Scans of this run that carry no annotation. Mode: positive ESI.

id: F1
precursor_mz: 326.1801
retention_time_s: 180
mz: [110.076,116.075,136.086,137.065,153.067,156.081,162.059,236.130,253.157,262.158,265.158,280.169,281.174,282.181]
intensity: [170,53,70,50,44,48,88,70,71,100,80,999,80,64]

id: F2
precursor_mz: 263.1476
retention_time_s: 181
mz: [70.071,72.087,84.085,93.076,103.059,110.075,116.075,117.080,120.086,121.089,177.069,203.049,221.061,247.075]
intensity: [58,22,13,23,105,15,229,14,999,77,18,17,22,15]

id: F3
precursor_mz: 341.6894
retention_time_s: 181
mz: [70.072,86.102,110.076,111.080,116.074,156.084,162.060,163.063,167.073,177.061,221.108,253.097,306.121,324.133]
intensity: [108,231,999,84,91,110,826,94,101,104,87,81,141,112]

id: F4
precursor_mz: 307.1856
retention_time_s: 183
mz: [70.071,84.086,110.077,112.092,136.082,136.115,137.064,146.033,146.064,158.064,162.060,170.100,203.038,221.048]
intensity: [999,239,209,850,167,176,518,256,192,169,180,437,269,193]

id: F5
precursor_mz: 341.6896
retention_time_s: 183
mz: [70.072,84.087,86.102,110.075,116.076,129.107,136.080,137.064,155.119,156.081,162.059,175.125,177.058,324.135]
intensity: [133,167,310,999,166,127,310,163,140,178,456,130,327,132]

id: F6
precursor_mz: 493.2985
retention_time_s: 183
mz: [86.102,116.076,120.086,131.122,143.051,157.065,183.153,184.075,185.060,201.127,202.086,230.081,263.140,343.167]
intensity: [449,148,205,235,127,144,139,391,304,341,799,999,129,140]

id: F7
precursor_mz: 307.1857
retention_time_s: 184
mz: [70.071,71.075,84.087,110.076,112.092,113.095,130.091,136.116,137.064,146.064,156.084,159.095,162.060,170.101]
intensity: [999,58,42,67,813,57,47,41,343,61,45,42,54,125]

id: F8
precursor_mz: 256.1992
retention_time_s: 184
mz: [93.076,94.070,96.086,107.090,108.085,122.101,124.117,192.179,218.157,220.173,221.177,225.059,238.184,239.187]
intensity: [30,30,42,31,50,40,36,41,26,653,76,42,999,133]

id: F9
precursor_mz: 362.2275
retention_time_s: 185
mz: [85.034,95.091,109.107,137.100,139.080,144.106,155.111,165.095,166.099,183.106,197.084,201.117,229.110,239.131]
intensity: [545,654,216,630,363,245,311,999,114,278,133,141,136,915]

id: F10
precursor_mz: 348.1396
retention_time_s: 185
mz: [105.062,107.054,129.107,132.049,133.055,176.075,206.122,216.118,244.111,245.116,248.143,313.097,330.122,331.126]
intensity: [105,102,67,643,83,67,256,106,426,84,148,65,999,182]

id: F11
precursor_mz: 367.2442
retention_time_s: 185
mz: [84.087,130.091,132.048,136.081,179.122,244.112,262.194,263.178,304.201,330.124,348.134,349.133,350.209,351.212]
intensity: [195,189,165,127,999,179,325,128,108,597,599,126,884,178]

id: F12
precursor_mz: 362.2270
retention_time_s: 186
mz: [85.034,95.091,109.106,137.101,139.080,144.106,155.111,165.095,183.106,197.084,201.117,229.109,239.131,240.134]
intensity: [645,746,301,803,352,231,291,999,232,207,126,105,801,95]

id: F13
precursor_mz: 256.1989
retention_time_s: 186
mz: [84.086,94.071,108.086,120.085,122.100,124.115,192.180,199.079,218.159,220.173,221.175,225.058,238.184,239.187]
intensity: [62,47,58,65,44,63,57,73,43,708,62,208,999,108]

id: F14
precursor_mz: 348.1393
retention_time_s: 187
mz: [70.071,84.087,86.102,107.054,120.086,132.050,146.065,157.101,206.119,244.112,263.143,329.116,330.123,331.126]
intensity: [297,155,231,108,108,514,136,245,132,326,362,122,999,187]

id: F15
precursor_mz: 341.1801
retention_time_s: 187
mz: [84.087,86.102,108.050,110.076,120.085,122.068,126.059,138.060,162.060,163.063,166.053,190.055,251.143,297.148]
intensity: [57,81,193,157,48,50,92,75,999,114,131,49,60,156]

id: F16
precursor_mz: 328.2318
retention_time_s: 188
mz: [70.071,86.102,107.055,110.076,116.075,132.049,136.080,156.084,167.076,169.138,183.153,215.142,216.145,229.157]
intensity: [231,124,40,54,29,86,37,26,27,54,69,999,74,283]

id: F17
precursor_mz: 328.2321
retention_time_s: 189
mz: [70.071,72.087,86.101,98.065,110.076,132.049,156.084,169.138,183.153,215.143,216.145,229.158,230.162,244.113]
intensity: [549,42,181,74,80,69,57,88,123,999,82,803,87,50]

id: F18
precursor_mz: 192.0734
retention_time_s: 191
mz: [91.060,104.053,105.075,117.063,118.070,128.054,129.054,132.049,133.051,133.106,146.065,147.067]
intensity: [40,16,16,13,59,508,48,121,14,26,999,67]

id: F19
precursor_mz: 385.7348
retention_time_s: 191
mz: [70.072,86.102,110.075,120.087,129.107,130.090,146.065,147.066,162.061,174.060,192.069,199.112,204.137,227.106]
intensity: [83,161,106,86,96,104,999,113,102,154,407,97,147,136]

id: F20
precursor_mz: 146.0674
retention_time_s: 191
mz: [75.028,77.044,91.060,95.053,101.042,103.057,105.049,117.062,118.069,119.055,128.054,129.051,132.049,146.064]
intensity: [28,23,171,36,40,31,70,99,42,23,999,309,22,375]

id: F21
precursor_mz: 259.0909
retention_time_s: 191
mz: [86.103,91.059,103.060,116.077,120.086,146.064,158.078,170.079,188.086,214.066,232.075,234.127,238.042,257.200]
intensity: [80,90,187,207,999,214,81,92,428,380,381,103,103,138]

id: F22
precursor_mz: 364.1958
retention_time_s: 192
mz: [70.072,85.035,86.102,95.091,120.087,137.101,146.066,153.107,165.095,171.117,239.129,263.142,264.146,362.215]
intensity: [476,234,194,249,319,231,205,151,215,412,203,999,168,256]

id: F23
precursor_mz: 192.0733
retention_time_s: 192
mz: [91.060,104.054,117.062,118.070,128.054,129.054,132.049,133.052,146.065,147.068]
intensity: [22,21,10,54,483,44,185,11,999,68]

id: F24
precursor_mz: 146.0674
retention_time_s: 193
mz: [75.028,77.044,91.060,95.055,101.044,103.059,105.049,117.063,118.069,119.055,128.054,129.051,130.047,146.065]
intensity: [23,31,163,40,42,23,82,104,47,37,999,319,52,392]

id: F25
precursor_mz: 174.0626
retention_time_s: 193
mz: [91.059,95.054,103.060,104.055,105.048,117.064,118.070,128.054,129.052,130.045,132.049,133.050,146.065,147.067]
intensity: [68,17,15,93,35,46,103,999,133,20,344,19,781,50]

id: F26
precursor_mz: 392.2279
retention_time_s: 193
mz: [70.071,86.103,120.086,146.064,216.092,217.093,230.108,240.092,241.145,246.101,279.138,280.142,300.112,301.117]
intensity: [198,95,72,103,999,78,121,385,75,104,687,110,588,72]

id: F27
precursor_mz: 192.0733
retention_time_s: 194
mz: [91.060,104.054,117.062,118.070,128.054,129.054,132.049,133.052,146.065,147.068]
intensity: [23,23,10,57,510,46,194,13,999,62]

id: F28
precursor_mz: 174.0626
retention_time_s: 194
mz: [77.045,91.060,95.055,104.055,105.050,117.062,118.070,119.052,128.054,129.052,132.049,133.053,146.064,147.066]
intensity: [15,99,26,94,40,52,111,18,999,146,442,33,808,56]

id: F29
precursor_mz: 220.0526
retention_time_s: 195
mz: [107.054,117.063,118.069,121.069,128.054,130.071,132.047,144.048,146.064,147.070,160.080,162.060,184.011,202.022]
intensity: [112,82,63,87,311,191,66,77,999,96,131,80,84,170]

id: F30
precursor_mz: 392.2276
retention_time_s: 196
mz: [70.071,86.102,120.085,136.081,146.065,165.058,182.086,183.153,211.149,216.091,240.092,279.138,280.139,300.114]
intensity: [259,104,62,61,45,45,74,73,45,134,92,999,137,78]

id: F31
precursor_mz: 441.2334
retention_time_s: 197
mz: [120.085,177.059,198.096,212.131,214.052,230.141,246.116,251.129,264.127,311.179,357.184,358.188,387.193,405.206]
intensity: [336,133,387,114,211,126,165,204,382,140,999,187,127,218]

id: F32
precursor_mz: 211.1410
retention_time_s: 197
mz: [79.060,81.076,91.060,93.074,95.056,103.060,105.075,109.070,109.105,119.090,131.089,133.105,147.121,151.116]
intensity: [289,304,422,169,252,119,756,518,158,214,162,999,322,648]

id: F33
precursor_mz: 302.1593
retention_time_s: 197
mz: [114.060,116.075,125.076,130.070,132.086,142.069,144.085,159.096,160.099,170.064,184.091,186.107,196.173,231.123]
intensity: [92,47,44,132,287,59,76,999,76,122,41,77,58,147]

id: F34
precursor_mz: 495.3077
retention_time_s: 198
mz: [100.081,112.117,129.144,155.122,225.095,350.178,421.215,422.217,452.257,453.258,466.272,467.275,478.272,479.274]
intensity: [97,218,164,305,201,162,332,119,306,114,999,400,369,150]

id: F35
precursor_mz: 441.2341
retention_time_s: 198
mz: [86.102,110.077,120.085,133.106,164.110,177.060,198.096,214.052,230.140,251.129,264.126,357.184,358.189,405.203]
intensity: [194,233,542,227,194,443,302,848,256,644,403,999,216,367]

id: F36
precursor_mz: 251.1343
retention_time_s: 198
mz: [84.087,107.054,112.117,119.054,129.143,131.055,155.123,156.126,179.089,206.123,210.070,211.075,225.095,226.098]
intensity: [162,999,471,127,149,153,681,216,166,140,149,162,709,801]

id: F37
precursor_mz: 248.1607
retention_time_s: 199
mz: [84.086,91.060,107.054,112.117,113.076,119.054,120.062,131.054,155.122,179.089,182.077,210.071,225.095,226.097]
intensity: [148,98,166,235,133,86,101,108,604,72,78,156,999,145]

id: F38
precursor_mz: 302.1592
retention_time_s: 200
mz: [84.086,114.060,116.075,125.077,130.069,132.085,142.070,144.086,159.096,160.082,160.098,170.065,231.125,285.127]
intensity: [39,67,68,38,122,374,89,67,999,56,68,177,46,57]

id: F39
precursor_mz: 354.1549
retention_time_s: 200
mz: [120.085,130.070,134.065,150.059,152.075,159.094,163.091,207.082,225.092,249.107,275.121,279.116,281.131,293.132]
intensity: [169,713,265,999,832,181,371,159,284,263,214,232,289,175]

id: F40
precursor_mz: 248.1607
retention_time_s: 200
mz: [84.086,91.060,107.054,112.117,113.076,119.054,120.062,131.054,155.122,179.089,182.076,210.071,225.094,226.098]
intensity: [182,116,137,250,135,76,88,127,629,75,86,171,999,160]

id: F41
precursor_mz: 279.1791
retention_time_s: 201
mz: [69.075,86.102,103.059,107.056,107.091,110.077,120.086,131.053,146.064,163.080,166.091,167.109,191.074,262.145]
intensity: [64,999,92,49,43,45,541,52,42,44,93,85,229,47]

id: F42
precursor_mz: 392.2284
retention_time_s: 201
mz: [70.071,84.086,86.103,110.075,119.053,120.085,129.108,136.080,183.152,229.158,230.162,279.134,285.110,319.140]
intensity: [191,100,133,123,92,142,75,579,66,999,114,106,103,349]

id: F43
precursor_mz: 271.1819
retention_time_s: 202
mz: [84.087,107.054,112.117,113.076,121.070,135.049,148.057,150.072,151.078,155.122,163.079,165.096,191.074,206.120]
intensity: [188,999,380,103,71,151,73,486,103,551,227,219,380,103]

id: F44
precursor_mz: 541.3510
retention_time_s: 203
mz: [112.116,129.143,151.079,155.123,191.074,192.078,248.131,277.194,303.174,319.204,360.229,362.245,377.257,378.259]
intensity: [120,200,108,63,999,117,183,69,89,120,78,97,413,124]

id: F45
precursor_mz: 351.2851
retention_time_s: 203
mz: [84.087,86.103,110.075,112.118,119.053,120.085,129.143,151.128,156.081,162.059,175.042,207.069,244.170,306.260]
intensity: [164,248,257,193,148,190,143,205,164,158,391,999,124,172]

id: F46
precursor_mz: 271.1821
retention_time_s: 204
mz: [84.086,107.054,108.058,112.117,113.076,121.070,135.049,148.056,150.072,155.122,163.079,165.095,191.074,206.121]
intensity: [198,999,84,430,133,84,176,94,519,507,190,202,393,105]

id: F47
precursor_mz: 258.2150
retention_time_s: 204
mz: [70.072,81.074,95.091,105.076,109.105,121.106,123.121,140.112,212.167,222.188,223.192,240.199,241.202,256.195]
intensity: [36,40,48,15,20,18,18,15,16,363,39,999,112,18]

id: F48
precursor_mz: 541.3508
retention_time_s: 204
mz: [112.116,129.143,151.079,191.074,192.077,241.042,248.130,265.158,295.169,303.173,362.246,377.256,378.255,458.234]
intensity: [124,200,173,999,135,113,185,182,242,111,128,487,125,89]

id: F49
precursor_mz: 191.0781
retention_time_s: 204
mz: [91.057,105.047,105.073,107.053,116.053,128.054,129.060,130.071,132.049,133.105,146.065,147.068]
intensity: [89,57,137,48,116,475,55,47,272,146,999,70]

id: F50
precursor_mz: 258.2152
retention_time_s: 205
mz: [70.072,81.076,84.087,95.089,105.074,109.106,110.078,120.086,121.106,222.190,238.185,240.199,241.202,256.195]
intensity: [35,61,51,67,29,35,30,46,40,359,38,999,121,28]

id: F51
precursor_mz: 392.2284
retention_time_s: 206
mz: [70.072,84.086,86.101,91.059,110.077,120.085,136.081,147.047,147.117,166.090,224.168,229.158,230.162,233.132]
intensity: [190,87,61,81,77,102,633,58,61,47,50,999,120,69]

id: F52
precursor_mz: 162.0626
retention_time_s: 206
mz: [89.044,90.044,92.056,116.054,117.058,120.049,134.065,144.048,162.060]
intensity: [158,21,42,410,25,98,31,149,999]

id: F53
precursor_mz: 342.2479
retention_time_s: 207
mz: [70.071,84.086,85.032,86.102,110.076,120.085,181.100,183.152,187.148,199.186,211.149,229.159,230.162,340.172]
intensity: [251,23,25,214,28,24,23,96,66,27,32,999,83,24]

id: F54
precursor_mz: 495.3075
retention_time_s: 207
mz: [112.118,129.143,155.122,225.096,229.158,229.207,251.074,265.090,421.216,452.257,466.272,467.277,478.272,493.282]
intensity: [277,263,639,233,395,307,270,784,306,367,856,337,386,999]

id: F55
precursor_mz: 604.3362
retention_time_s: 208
mz: [150.096,180.105,206.121,275.179,384.230,442.272,454.272,520.282,521.286,532.283,550.293,551.295,568.307,586.316]
intensity: [354,270,756,400,171,156,273,999,338,184,721,273,143,211]

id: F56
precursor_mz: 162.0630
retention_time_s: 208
mz: [89.045,90.045,92.055,94.074,115.058,116.054,117.057,119.090,120.049,129.049,134.064,144.049,145.051,162.060]
intensity: [121,16,27,11,11,404,34,10,66,34,44,157,10,999]

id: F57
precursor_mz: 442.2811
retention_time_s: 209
mz: [72.087,107.054,149.064,205.138,206.122,207.125,220.137,223.148,276.211,277.195,278.198,294.221,425.246,426.249]
intensity: [52,119,47,185,999,140,74,44,121,166,32,109,88,26]

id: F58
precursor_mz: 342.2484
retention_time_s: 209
mz: [70.072,74.068,86.102,98.066,110.076,116.076,120.086,126.059,142.128,183.155,187.149,211.149,229.159,230.162]
intensity: [234,13,156,19,12,15,18,13,15,58,50,39,999,98]

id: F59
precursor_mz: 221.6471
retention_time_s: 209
mz: [72.087,105.050,107.054,108.057,116.055,121.069,134.064,144.049,148.043,149.064,162.059,163.063,206.122,207.124]
intensity: [26,25,772,51,72,32,122,160,64,29,999,97,184,22]

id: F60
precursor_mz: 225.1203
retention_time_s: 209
mz: [91.060,107.054,117.058,119.090,133.105,134.065,135.067,137.101,144.049,145.052,149.048,162.060,163.063,164.065]
intensity: [84,106,82,261,114,83,117,141,86,120,83,362,999,88]

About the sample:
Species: Mus musculus
Mass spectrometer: impact
Preparation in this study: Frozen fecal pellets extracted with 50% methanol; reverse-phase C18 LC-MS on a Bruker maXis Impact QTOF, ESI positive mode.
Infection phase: post
Material: feces
Treatment: uninfected control
Health: healthy
Method: LC-MS C18 positive ESI, maXis Impact
Latitude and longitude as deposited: 32.84 N, 117.26 W
Time: day 10 post-infection
Extract: 50% methanol
